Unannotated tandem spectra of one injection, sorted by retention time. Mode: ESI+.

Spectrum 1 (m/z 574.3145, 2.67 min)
127.0088:22 184.0727:2 185.0795:48 186.0860:14 187.0810:2 230.0804:4 453.2363:4 512.3115:3 528.3078:4 530.3234:100 531.3264:34 532.3251:9 574.3140:4

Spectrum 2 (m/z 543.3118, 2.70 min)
86.0684:29 116.0460:41 143.0957:100 159.0563:22 171.0934:79 197.1114:26 197.1474:38 199.1268:34 215.1226:33 228.1195:26 240.1197:31 297.1451:28 311.1610:92 315.1566:31 329.1734:34 382.2385:37 400.2497:26 410.2336:52

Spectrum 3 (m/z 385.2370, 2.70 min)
70.0348:17 72.0510:6 86.0682:24 110.0459:6 116.0459:26 127.0087:29 129.0239:7 129.0787:15 143.0965:6 157.0766:10 171.0928:6 215.1226:7 223.1106:29 229.1393:29 265.1240:48 283.1356:100 284.1384:16 342.2126:16

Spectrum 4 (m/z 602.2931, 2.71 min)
70.0348:10 86.0679:11 116.0456:16 120.0561:10 155.0604:17 212.0868:52 213.1064:11 229.1121:10 255.1321:39 283.1282:100 284.1319:18 311.1362:12 311.1706:14 313.1526:31 398.1970:57 399.2003:14 459.2300:22 487.2263:28

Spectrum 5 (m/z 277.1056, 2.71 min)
70.0346:9 84.0160:12 84.0527:7 86.0674:13 103.0269:6 105.0443:4 107.0224:4 110.0457:8 116.0453:4 120.0563:100 121.0584:5 127.0089:24 129.0795:7 166.0663:8 170.0398:5 185.0808:6 186.0851:7 231.0975:5

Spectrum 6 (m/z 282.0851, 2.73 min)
86.0680:6 103.0282:13 104.0309:5 110.0457:7 120.0563:100 121.0600:35 129.0464:5 129.0790:3 130.0420:4 144.0587:4 154.0448:3 157.0431:9 172.0562:13 176.0879:7 182.0421:10 190.0690:3 200.0536:16 218.0647:5

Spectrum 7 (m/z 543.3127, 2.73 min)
86.0682:88 116.0460:99 129.0785:59 143.0959:100 169.1133:58 171.0932:89 171.1297:58 183.1308:45 199.1268:65 201.1066:50 213.1075:46 215.1227:80 229.1034:44 297.1470:48 311.1623:89 315.1573:44 382.2383:48 410.2336:61

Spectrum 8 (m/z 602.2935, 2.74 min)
70.0349:13 86.0682:21 116.0457:20 120.0567:15 155.0605:18 212.0871:54 213.1065:21 215.1226:15 229.1117:14 255.1316:47 283.1280:100 284.1309:20 311.1360:18 313.1509:20 398.1968:57 399.2007:15 459.2314:23 487.2270:32

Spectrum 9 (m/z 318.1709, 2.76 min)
84.0517:4 86.0682:77 87.0715:4 110.0457:7 120.0556:7 129.0784:7 132.0588:5 132.0788:20 144.0588:10 146.0380:36 157.1131:17 159.0709:12 170.0410:6 185.1098:5 188.0527:100 189.0549:11 203.1224:6 205.0801:12

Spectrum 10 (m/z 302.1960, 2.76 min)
70.0347:7 72.0504:7 84.0514:9 86.0682:29 93.0428:7 110.0454:16 120.0571:19 129.0790:13 132.0575:7 132.0782:9 143.0968:12 159.0693:12 188.0532:8 220.1544:7 238.1653:91 239.1694:13 256.1772:100 257.1813:12

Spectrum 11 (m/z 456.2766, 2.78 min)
70.0347:38 86.0681:72 116.0459:46 127.0628:44 143.0961:25 155.0609:80 171.0933:40 183.1308:66 201.1060:33 211.1274:28 215.1230:78 228.1193:56 229.1047:28 229.1390:100 243.1200:63 268.1524:38 286.1641:62 313.2131:23

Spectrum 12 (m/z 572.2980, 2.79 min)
86.0682:12 127.0086:30 129.0787:11 145.0212:8 185.0799:74 186.0866:23 213.1069:7 215.1229:10 229.1396:13 327.1678:10 451.2210:8 469.2329:18 510.2956:21 511.2994:8 528.3075:79 529.3115:24 530.3234:100 531.3259:25

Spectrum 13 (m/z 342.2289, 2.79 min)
70.0344:44 86.0682:100 110.0459:11 116.0102:10 116.0459:48 129.0783:12 134.0223:12 166.0658:13 170.0406:16 183.1306:51 184.0790:17 185.1459:10 187.1249:10 199.1628:17 202.0898:26 229.1393:73 231.1549:9 283.1349:14

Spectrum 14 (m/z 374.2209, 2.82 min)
70.0347:11 84.0153:8 84.0526:11 86.0683:100 102.0281:8 110.0454:12 116.0460:39 120.0565:75 121.0597:7 129.0794:11 132.0787:17 197.1107:36 199.1640:11 215.1226:31 216.1251:10 233.1493:19 243.1201:37 267.1147:10

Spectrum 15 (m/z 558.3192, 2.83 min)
126.0010:3 127.0088:31 145.0210:5 184.0728:3 185.0799:94 186.0854:22 187.0780:4 230.0810:3 321.1532:4 419.2305:3 437.2418:7 438.2452:2 496.3174:3 512.3120:6 514.3283:100 515.3313:34 516.3300:9 558.3192:3

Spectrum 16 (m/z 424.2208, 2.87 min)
86.0682:12 116.0461:15 120.0565:9 124.9931:16 127.0089:25 145.0210:22 145.0535:9 169.1137:13 171.1295:18 185.0794:10 185.1463:11 199.1266:13 303.1420:40 304.1448:9 321.1536:100 322.1557:22 380.2294:91 381.2321:26

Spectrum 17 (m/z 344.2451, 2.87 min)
70.0350:4 72.0508:24 86.0682:100 87.0709:5 110.0452:3 116.0463:9 132.0790:9 152.0503:5 170.0616:9 183.1312:4 184.0779:6 185.1462:67 186.1496:5 188.0731:9 202.0904:4 213.1431:9 231.1557:15 245.1697:4

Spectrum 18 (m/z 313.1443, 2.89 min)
84.0524:5 93.0428:4 103.0285:10 110.0451:4 114.0773:13 120.0563:100 121.0609:8 129.0795:3 139.0895:7 156.1174:4 158.0969:6 237.1821:4 238.1658:10 255.1937:7 256.1785:15 280.1898:23 298.1994:3 311.1731:35

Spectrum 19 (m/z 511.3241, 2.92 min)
127.0522:39 155.0865:30 173.0772:22 177.1083:52 185.0785:22 191.0892:21 213.1085:31 249.1355:23 301.1696:26 357.1989:25 371.2144:49 375.2092:31 423.2494:21 439.2797:26 441.2608:32 457.2906:100 458.2930:34 459.2712:36

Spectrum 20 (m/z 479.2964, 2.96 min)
173.0771:63 173.1133:99 187.0933:45 191.0887:47 215.1269:50 231.1228:38 249.1352:52 285.1729:40 301.1689:94 303.1840:94 311.1903:75 327.1868:38 329.2013:100 345.1969:47 363.2081:44 423.2468:41 441.2589:65 459.2694:35

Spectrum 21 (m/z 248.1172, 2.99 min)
67.0240:2 75.9921:3 81.0399:3 88.9778:10 97.0738:5 99.0542:3 104.9747:5 107.0606:4 109.0754:17 122.0035:4 127.0879:8 159.0630:100 160.0668:5 161.0598:4

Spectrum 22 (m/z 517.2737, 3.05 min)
86.0680:4 120.0568:3 127.0089:26 145.0210:4 169.1140:6 185.0798:76 186.0859:27 187.0812:4 197.1107:4 375.2084:7 393.2143:6 470.3006:51 471.3041:23 472.3009:6 499.2635:22 500.2661:7 514.3225:3 517.2746:100

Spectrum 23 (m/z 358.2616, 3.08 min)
84.0169:5 84.0529:11 86.0683:100 95.0329:7 95.0576:5 110.0458:13 127.0075:10 129.0781:12 147.0922:6 185.0825:5 186.0885:5 199.1631:42 200.1682:5 202.0904:14 245.1727:6 253.1233:6 299.0953:6 327.0882:6

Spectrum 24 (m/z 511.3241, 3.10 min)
127.0091:39 137.0735:19 183.1319:23 185.0799:100 186.0867:44 211.1274:14 229.1402:13 327.1385:54 338.2600:31 345.1503:19 356.2713:43 371.2156:15 409.2090:43 441.2580:18 459.2692:21 468.2867:28 470.3000:70 471.3014:16

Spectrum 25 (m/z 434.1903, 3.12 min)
75.9921:7 99.0537:6 109.0759:4 115.9915:5 127.0882:15 129.0426:4 130.0263:5 143.9896:5 159.0633:100 160.0661:10 161.0588:4 162.0017:24 179.0295:23 184.0962:4 202.1089:16 233.0442:9 287.1305:25 359.1553:9

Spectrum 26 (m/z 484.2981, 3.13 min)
95.0334:2 110.0458:22 111.0493:1 112.0619:3 156.0561:31 157.0592:2 266.1739:13 267.1760:2 268.1894:3 312.1816:58 313.1844:11 436.2755:1 438.2915:18 439.2936:5 440.3041:2 466.2854:2 482.2824:4 484.2981:100

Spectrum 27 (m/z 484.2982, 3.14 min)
95.0335:2 110.0459:29 112.0620:3 156.0561:36 157.0583:3 266.1738:14 267.1755:2 268.1891:3 312.1816:56 313.1847:11 420.2797:2 436.2744:2 438.2916:21 439.2936:6 440.3043:3 466.2871:3 482.2829:6 484.2981:100

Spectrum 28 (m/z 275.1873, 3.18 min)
79.0250:16 81.0408:25 91.0267:47 93.0421:29 95.0588:30 105.0437:100 107.0594:26 109.0397:19 110.0464:29 119.0613:66 121.0775:21 131.0624:50 133.0781:92 145.0788:41 147.0949:76 159.0959:20 161.1123:19 275.1877:42

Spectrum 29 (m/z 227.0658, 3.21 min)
69.0275:2 84.0521:2 95.0321:2 99.9951:4 110.0469:5 127.0089:41 140.0279:16 143.0050:2 167.0404:100 168.0435:11 185.0527:62 186.0566:5 186.0880:3 195.0368:3 213.0486:4

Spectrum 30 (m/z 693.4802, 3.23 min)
81.0411:9 99.0538:31 115.0506:4 159.0965:4 161.1121:3 179.1242:3 203.1259:3 221.1378:8 237.1337:3 237.1702:3 239.1647:3 257.1767:11 275.1881:64 276.1919:14 293.1998:100 294.2034:22 311.2111:16 312.2151:3

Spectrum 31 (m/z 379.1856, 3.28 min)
84.0159:60 110.0456:38 126.0011:7 127.0080:7 130.0265:100 139.9947:17 145.0383:21 156.0557:60 185.0795:60 186.0854:10 211.0550:6 254.1396:11 273.1512:6 287.1467:18 318.6647:11 321.1531:10 322.2030:13 341.6684:7

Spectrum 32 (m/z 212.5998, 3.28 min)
79.0256:8 81.0411:6 91.0267:8 93.0422:10 99.9947:6 107.0595:5 124.9927:6 126.0007:10 127.0087:100 128.0102:5 164.0198:8 165.0269:7 171.0027:6 179.0456:5 185.0798:17 186.0873:26 191.0452:14 210.0284:4

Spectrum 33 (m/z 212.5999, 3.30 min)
79.0251:6 81.0413:6 91.0264:6 93.0427:11 95.0579:5 99.9950:7 107.0593:9 124.9934:6 126.0008:10 127.0087:100 128.0118:6 152.9912:5 164.0200:7 165.0274:7 171.0027:6 185.0801:13 186.0876:25 191.0458:16

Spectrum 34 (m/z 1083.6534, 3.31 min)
185.0800:2 230.0810:3 421.2468:3 480.3220:5 498.3334:100 499.3366:29 500.3347:8 524.3131:2 542.3235:77 543.3271:25 544.3259:7

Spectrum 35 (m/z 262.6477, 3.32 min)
81.0411:6 83.0569:8 93.0425:9 107.0598:8 124.9930:17 127.0088:100 128.0118:7 135.0944:6 143.0053:5 145.0210:10 145.0543:7 149.1110:6 171.0029:6 185.0792:12 186.0877:57 191.0459:10 210.0297:6 230.0804:23

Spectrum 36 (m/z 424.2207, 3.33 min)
86.0683:9 95.0330:9 110.0459:42 120.0559:10 124.9930:20 127.0088:37 145.0211:18 156.0557:31 185.0797:34 186.0851:10 303.1425:38 304.1440:9 321.1532:100 322.1576:22 378.2678:20 380.2291:89 381.2330:23 422.2957:11

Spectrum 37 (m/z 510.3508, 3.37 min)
95.0333:14 113.0459:31 114.0490:2 267.1577:3 389.2738:3 407.2846:100 408.2880:27 409.2909:4 423.2807:2 451.2754:2 466.3601:99 467.3633:30 468.3667:4 510.3501:3

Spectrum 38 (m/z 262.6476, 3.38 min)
81.0418:6 91.0267:7 93.0423:6 95.0592:5 105.0435:7 107.0586:5 109.0758:7 126.0000:7 127.0086:100 128.0109:5 129.0044:5 145.0789:20 151.0908:6 171.0027:6 185.0795:18 186.0872:47 188.1261:6 230.0807:17

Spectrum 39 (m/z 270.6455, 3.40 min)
81.0411:4 93.0427:7 95.0586:5 107.0596:6 109.0760:4 127.0088:100 128.0116:6 129.0049:4 133.0781:5 149.1112:6 151.0904:11 152.9906:4 159.0959:4 171.0030:11 185.0798:9 186.0877:62 187.0898:7 230.0805:30

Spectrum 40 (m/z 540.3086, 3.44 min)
127.0088:17 139.0892:10 145.0210:5 185.0800:18 186.0863:7 293.2001:4 419.2312:9 435.2264:8 437.2422:100 438.2456:28 439.2437:8 453.2372:4 481.2335:5 494.3025:5 496.3175:59 497.3206:19 498.3309:22 499.3346:5

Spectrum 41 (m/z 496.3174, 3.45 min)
109.0500:4 138.0015:6 168.0392:35 169.0471:61 170.0512:7 182.0561:5 183.0640:50 184.0697:15 185.0787:8 393.2151:11 437.2438:6 449.3519:5 452.2899:12 453.2929:4 463.2831:5 481.2923:10 494.3163:5 496.3173:100

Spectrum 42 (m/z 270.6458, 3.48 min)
95.0232:6 110.0459:8 126.0010:6 127.0088:100 128.0111:6 151.0905:27 152.9902:7 156.0561:6 163.0912:7 170.1089:6 171.0027:22 177.1079:6 185.0795:23 186.0878:62 187.0911:6 223.1164:9 230.0806:26 249.1287:6

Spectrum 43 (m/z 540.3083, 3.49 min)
127.0088:26 139.0891:7 145.0212:13 181.0785:6 185.0796:27 186.0860:9 293.2001:11 324.2010:5 419.2304:17 420.2344:5 435.2266:6 437.2418:100 438.2452:30 439.2441:8 481.2330:10 496.3170:75 497.3199:25 498.3297:20

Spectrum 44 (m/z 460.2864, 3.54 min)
84.0160:32 102.0289:24 114.0298:4 130.0267:100 131.0299:6 142.0280:15 148.0390:89 149.0420:5 156.0457:6 158.0967:4 173.0744:5 198.1314:8 226.1286:14 243.1560:11 244.1403:55 245.1432:7 277.2041:13 295.2149:6

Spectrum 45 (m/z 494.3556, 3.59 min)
95.0333:14 113.0460:36 114.0489:2 136.0528:3 139.0894:2 279.1587:12 280.1617:2 391.2892:100 392.2923:28 393.2947:4 407.2853:2 435.2800:2 450.3645:83 451.3676:25 452.3712:4

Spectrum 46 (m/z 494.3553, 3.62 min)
95.0334:17 110.0460:8 113.0458:35 119.0248:4 125.0717:4 136.0528:39 156.0558:12 165.0345:19 182.0625:13 185.0790:5 277.2034:5 279.1584:11 391.2888:100 392.2917:26 450.3639:76 451.3676:22 466.2867:4 479.2779:13

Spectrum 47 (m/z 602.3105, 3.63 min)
130.0265:21 142.0280:39 213.1428:15 226.1288:100 227.1311:18 274.1367:13 277.2032:15 293.1986:14 351.2059:52 352.2198:16 359.1552:96 360.1596:20 455.2524:72 456.2565:22 497.2994:24 527.2769:21 556.3776:31 602.3116:45

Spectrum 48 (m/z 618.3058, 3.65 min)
151.0906:27 179.0295:13 275.1878:14 293.0414:23 293.1996:69 294.2025:16 295.2149:15 349.1891:18 350.2058:18 351.2054:77 352.2086:16 353.2194:23 359.1560:18 453.2372:100 454.2397:29 471.2472:26 540.0039:25 615.3704:17

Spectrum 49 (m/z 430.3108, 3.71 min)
72.0507:21 98.0699:10 118.0615:30 125.0719:5 142.0642:30 144.0800:26 151.0907:5 168.1554:47 169.1589:6 212.1489:9 214.1639:100 215.1671:14 216.0896:11 277.2042:16 282.1571:6 293.2009:6 295.2158:22 428.2936:6

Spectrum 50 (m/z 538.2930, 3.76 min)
127.0089:31 145.0210:23 185.0801:7 186.0876:6 319.1381:5 337.1490:6 417.2152:11 419.2304:10 435.2264:100 436.2301:29 437.2380:18 451.2215:4 494.3020:70 495.3051:24 496.3167:50 497.3204:10 498.3329:15 538.2943:4

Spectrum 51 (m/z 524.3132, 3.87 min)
127.0088:24 145.0213:30 184.0717:3 185.0798:24 186.0861:7 249.2072:3 277.2041:7 295.2159:4 419.2310:18 420.2342:5 421.2465:44 422.2501:13 423.2477:4 478.3069:7 480.3221:100 481.3255:33 482.3232:8 524.3133:3

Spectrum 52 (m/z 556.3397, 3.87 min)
127.0088:9 145.0213:11 154.1131:2 185.0800:17 186.0862:4 309.1166:2 325.1485:7 421.2469:40 422.2499:12 423.2487:3 451.2583:5 453.2723:3 480.3216:3 510.3331:4 512.3491:100 513.3524:33 514.3509:9 556.3383:3

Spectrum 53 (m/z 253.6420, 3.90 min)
81.0411:14 93.0432:11 95.0324:17 105.0436:14 107.0609:11 109.0749:15 119.0611:12 124.9934:12 127.0090:100 133.0786:11 139.0283:12 139.0893:11 152.9907:10 154.1129:11 171.0027:37 186.0874:32 198.1069:17 230.0813:12

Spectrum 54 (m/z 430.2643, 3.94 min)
95.0330:7 150.1060:4 174.0828:4 188.0997:4 232.1653:6 236.1495:3 244.1665:8 292.2159:6 304.2169:8 330.2083:4 350.2501:4 368.2623:14 369.2651:5 384.2583:3 386.2732:100 387.2762:29 388.2809:4 430.2648:6

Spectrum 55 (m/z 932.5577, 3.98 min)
277.2045:5 295.2157:4 352.2223:4 353.2094:3 370.2342:12 371.2373:3 455.2538:100 456.2568:27 457.2545:8 473.2655:3 527.2773:6 528.2800:2 602.3109:82 603.3136:29 604.3123:9

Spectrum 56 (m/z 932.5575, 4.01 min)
277.2043:3 293.2000:39 294.2036:8 295.2134:3 308.0800:3 335.1954:2 352.2223:3 370.2336:12 371.2368:3 455.2535:100 456.2566:27 457.2541:7 473.2646:6 527.2772:9 528.2809:3 602.3105:79 603.3134:28 604.3124:8

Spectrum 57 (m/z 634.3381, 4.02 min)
97.0745:11 129.1041:12 145.0391:13 231.0282:14 277.2042:8 309.1777:10 326.2050:7 352.2220:13 359.1554:26 455.2533:100 456.2566:28 457.2552:8 487.2799:55 488.2839:16 527.2761:14 559.3026:11 593.4080:12 634.3365:8

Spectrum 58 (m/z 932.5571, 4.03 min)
151.0907:3 277.2039:5 293.1999:100 294.2032:21 295.2124:6 308.0807:5 352.2222:3 370.2342:7 455.2535:62 456.2560:17 457.2543:5 466.3101:5 473.2621:3 527.2786:5 600.2939:4 602.3109:49 603.3120:16 604.3124:5

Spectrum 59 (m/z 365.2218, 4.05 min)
70.0352:10 107.0591:4 120.0557:4 121.0773:4 127.0085:5 146.9600:4 185.0791:5 222.1341:3 229.0622:5 233.1731:4 247.0707:7 265.0674:5 292.2183:7 346.2629:5 348.2089:7 348.2442:3 351.1795:4 365.2219:100

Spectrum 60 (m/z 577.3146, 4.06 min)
139.0895:26 152.0354:32 217.0653:42 228.2172:61 246.2291:87 277.2048:81 293.1994:24 295.2146:67 309.1786:35 353.2185:29 387.1996:26 398.2312:40 399.2154:31 416.2407:100 428.2601:30 446.2719:86 545.2887:33 577.3171:35

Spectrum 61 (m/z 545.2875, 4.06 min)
139.0895:40 151.0907:22 185.0800:17 249.2079:24 277.2039:100 278.2075:20 291.1663:24 293.1995:47 295.2152:66 309.1781:58 335.1950:14 352.2224:22 353.2099:17 398.2287:45 399.2166:42 416.2410:72 417.2437:19 545.2878:29

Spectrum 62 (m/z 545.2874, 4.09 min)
127.0088:11 139.0891:11 151.0906:44 156.0554:11 185.0795:33 186.0862:12 275.1880:10 277.2040:36 293.2004:100 294.2034:17 295.2161:28 309.1791:11 412.2660:15 416.2411:13 498.3338:26 499.3371:11 543.3498:10 545.2952:10

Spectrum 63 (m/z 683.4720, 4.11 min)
335.2106:4 351.2060:11 352.2087:2 353.2217:100 354.2251:22 355.2271:3 369.1875:3

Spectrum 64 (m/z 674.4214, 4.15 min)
126.0007:3 127.0088:3 185.0798:100 186.0851:22 187.0774:5 227.1489:2 229.0725:9 230.0804:22 231.0822:3 335.2092:2 367.2379:9 612.4207:4 630.4302:25 631.4337:12 632.4329:3 674.4210:21

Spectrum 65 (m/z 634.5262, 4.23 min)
254.2344:13 255.2377:2 272.2461:19 273.2494:4 290.2575:100 291.2608:18

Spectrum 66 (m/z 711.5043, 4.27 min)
351.2059:17 352.2099:4 353.2202:4 365.2228:8 367.1750:3 367.2379:100 368.2415:24 369.2444:3 381.2150:4 383.2328:26 384.2365:6 385.1839:2 401.2166:3

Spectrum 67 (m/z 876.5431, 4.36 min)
335.2103:9 461.2406:41 462.2432:11 477.2357:15 520.3154:6 773.4772:15 774.4820:8 787.4584:51 788.4601:25 789.4727:75 790.4766:33 791.4778:11 815.4544:13 816.4526:7 817.4683:21 818.4717:10 874.5273:63 876.5422:100

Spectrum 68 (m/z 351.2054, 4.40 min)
81.0414:4 93.0424:4 95.0588:4 109.0761:4 123.0932:5 127.0079:4 172.1132:4 186.0841:3 195.0816:5 251.1123:12 252.1123:4 261.1042:4 279.1167:3 297.1225:4 333.1654:6 333.2301:4 349.1904:84 351.2054:100

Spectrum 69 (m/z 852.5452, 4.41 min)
127.0086:10 145.0208:5 293.1990:5 414.2783:7 421.2472:13 437.2425:8 439.2582:9 496.3153:10 498.3316:8 731.4679:8 733.4824:8 806.5388:8 808.5542:98 809.5580:53 810.5677:100 811.5723:39 812.5701:10 852.5450:15

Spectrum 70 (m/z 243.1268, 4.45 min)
67.0231:9 71.9724:9 79.0253:22 81.0411:37 84.9829:9 86.9983:100 91.0270:16 93.0422:32 95.0584:22 105.0433:16 107.0597:15 117.0464:8 131.0617:17 133.0778:13 135.0939:17 159.0964:11 177.1082:9 226.2373:34

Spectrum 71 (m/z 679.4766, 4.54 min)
335.2100:29 336.2136:6 337.2230:3 365.2222:27 366.2257:6 367.2378:100 368.2411:23 369.2433:3

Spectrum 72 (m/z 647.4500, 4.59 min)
335.2102:100 336.2135:21 337.2250:20 338.2287:3

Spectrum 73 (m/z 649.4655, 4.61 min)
279.2200:7 297.2314:12 298.2347:3 335.2102:5 337.2263:100 338.2294:19

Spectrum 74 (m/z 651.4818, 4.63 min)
335.2104:16 336.2136:6 337.2258:100 338.2292:19 339.2321:2

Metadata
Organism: Polyporus leptocephalus
Instrument: impact HD
Extract: methanol
Setting: wild collected, mushroom festival, rural
Material: mushroom fruiting body tissue
Project: Mount Pisgah Mushrooms 2019 Samples
MassIVE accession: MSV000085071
